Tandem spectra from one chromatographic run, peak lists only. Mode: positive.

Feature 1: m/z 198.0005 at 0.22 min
{"msms": [[84.9597,357],[90.9767,46],[102.9702,103],[106.9919,121],[125.0025,396],[156.9742,67],[158.0027,183],[174.9849,1000],[176.0131,117],[198.0009,352]]}

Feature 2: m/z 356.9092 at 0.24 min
{"msms": [[90.9766,1000],[220.9346,614],[288.9214,226]]}

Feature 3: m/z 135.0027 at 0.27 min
{"msms": [[56.9652,80],[84.9598,1000],[97.0076,217],[102.9702,253],[111.0232,238],[113.0189,160],[120.0236,312],[120.9808,175],[122.0192,440],[128.0193,96]]}

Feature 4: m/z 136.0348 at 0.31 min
{"msms": [[84.9598,120],[91.0544,34],[97.0076,108],[99.0032,149],[111.0234,36],[113.0188,398],[121.9659,32],[122.0192,1000],[133.9792,37],[136.0347,309]]}

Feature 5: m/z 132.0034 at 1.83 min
{"msms": [[72.9374,708],[86.0965,1000],[88.0231,88],[90.9476,352],[97.0080,117],[99.0032,361],[108.9581,99],[113.9636,456],[122.0192,780],[125.9609,83]]}

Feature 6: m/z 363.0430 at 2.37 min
{"msms": [[84.9598,69],[180.0444,51],[198.0551,55],[208.0393,234],[226.0502,151],[317.0359,81],[335.0484,278],[353.0594,1000],[354.0623,73],[363.0438,512]]}

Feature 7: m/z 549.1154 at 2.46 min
{"msms": [[92.0493,31],[108.0444,70],[124.0870,169],[156.0115,139],[204.0438,415],[279.0907,1000],[280.0935,58]]}

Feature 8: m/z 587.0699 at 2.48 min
{"msms": [[92.0495,50],[108.0443,124],[156.0115,964],[157.0153,87],[271.0316,1000],[272.0341,199],[273.0282,67],[314.9947,135],[315.9980,62],[316.9930,76]]}

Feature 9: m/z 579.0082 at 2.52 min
{"msms": [[156.0114,86],[272.0009,100],[290.0117,108],[301.0730,158],[308.9870,352],[310.1062,208],[326.9907,106],[345.0006,1000],[363.0095,279],[579.0054,155]]}

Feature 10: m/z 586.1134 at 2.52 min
{"msms": [[92.0494,34],[108.0444,88],[156.0114,769],[271.0315,1000],[272.0339,46],[314.9950,209],[315.9992,53]]}

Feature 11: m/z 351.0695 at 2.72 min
{"msms": [[90.9767,80],[173.0948,489],[205.0848,448],[287.1069,37],[351.0697,1000]]}

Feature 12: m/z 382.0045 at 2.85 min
{"msms": [[108.0445,45],[340.9784,121],[358.9891,1000],[359.9906,73],[376.9998,224]]}

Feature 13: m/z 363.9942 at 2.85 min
{"msms": [[340.9789,120],[358.9891,1000],[359.9911,73]]}

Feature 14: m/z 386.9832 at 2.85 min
{"msms": [[340.9803,140],[346.9973,31],[358.9894,1000],[359.9906,42],[360.9880,33],[376.9985,206]]}

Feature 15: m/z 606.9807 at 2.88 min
{"msms": [[156.0110,50],[285.0182,35],[340.9784,157],[358.9894,1000],[359.9907,41],[360.9838,33],[376.9993,258],[606.9720,33]]}

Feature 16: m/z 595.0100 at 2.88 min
{"msms": [[307.0021,215],[308.0042,121],[308.9991,1000],[310.0009,216],[310.9976,91]]}

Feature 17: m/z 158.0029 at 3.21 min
{"msms": [[55.9349,258],[90.9479,62],[97.0076,383],[106.9920,342],[125.0025,1000],[125.9610,77],[128.9508,251],[135.9454,126],[146.9614,198],[153.9559,112]]}

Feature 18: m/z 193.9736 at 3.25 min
{"msms": [[58.0656,334],[107.0492,48],[135.0441,1000]]}

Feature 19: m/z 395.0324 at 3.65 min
{"msms": [[349.0260,69],[352.0135,37],[367.0383,639],[368.0410,51],[370.0250,104],[385.0489,1000],[386.0519,70],[395.0359,34]]}

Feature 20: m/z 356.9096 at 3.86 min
{"msms": [[90.9765,1000],[114.9111,38],[220.9348,590],[288.9202,206]]}

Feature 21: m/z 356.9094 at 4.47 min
{"msms": [[90.9766,1000],[158.9635,32],[220.9349,561],[288.9213,197]]}

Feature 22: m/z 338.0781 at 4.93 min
{"msms": [[59.9082,15],[137.8881,20],[143.1191,18],[232.9279,40],[320.0888,120],[338.0791,1000]]}

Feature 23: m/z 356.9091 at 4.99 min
{"msms": [[90.9766,1000],[220.9347,587],[288.9215,160]]}

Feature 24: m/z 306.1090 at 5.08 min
{"msms": [[51.9577,45],[90.9766,246],[92.0955,48],[96.1141,42],[107.9669,114],[135.0029,97],[139.9793,51],[286.9267,53],[287.1541,53],[306.1087,1000]]}

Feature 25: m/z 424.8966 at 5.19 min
{"msms": [[90.9766,1000],[158.9639,53],[220.9346,675],[288.9207,310],[292.2032,33]]}

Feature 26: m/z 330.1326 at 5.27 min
{"msms": [[90.9767,208],[98.9841,412],[174.9917,37],[220.9343,73],[228.1020,76],[257.1043,1000],[258.1109,307],[284.0910,67],[302.1011,71],[330.1323,96]]}

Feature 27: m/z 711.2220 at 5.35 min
{"msms": [[316.0852,161],[334.0957,58],[370.0598,56],[398.0910,1000],[399.0941,117],[416.1014,293],[417.1049,34]]}

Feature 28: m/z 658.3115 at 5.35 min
{"msms": [[268.0963,1000],[269.0996,87],[286.1067,536],[287.1099,47],[314.1378,364],[315.1411,37]]}

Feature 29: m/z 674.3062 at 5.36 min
{"msms": [[268.0963,1000],[269.0996,129],[286.1067,512],[287.1100,64],[314.1378,269],[315.1411,43]]}

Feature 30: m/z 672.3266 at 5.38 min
{"msms": [[268.0963,1000],[269.0996,76],[286.1067,579],[287.1100,49],[314.1378,462],[315.1408,45]]}
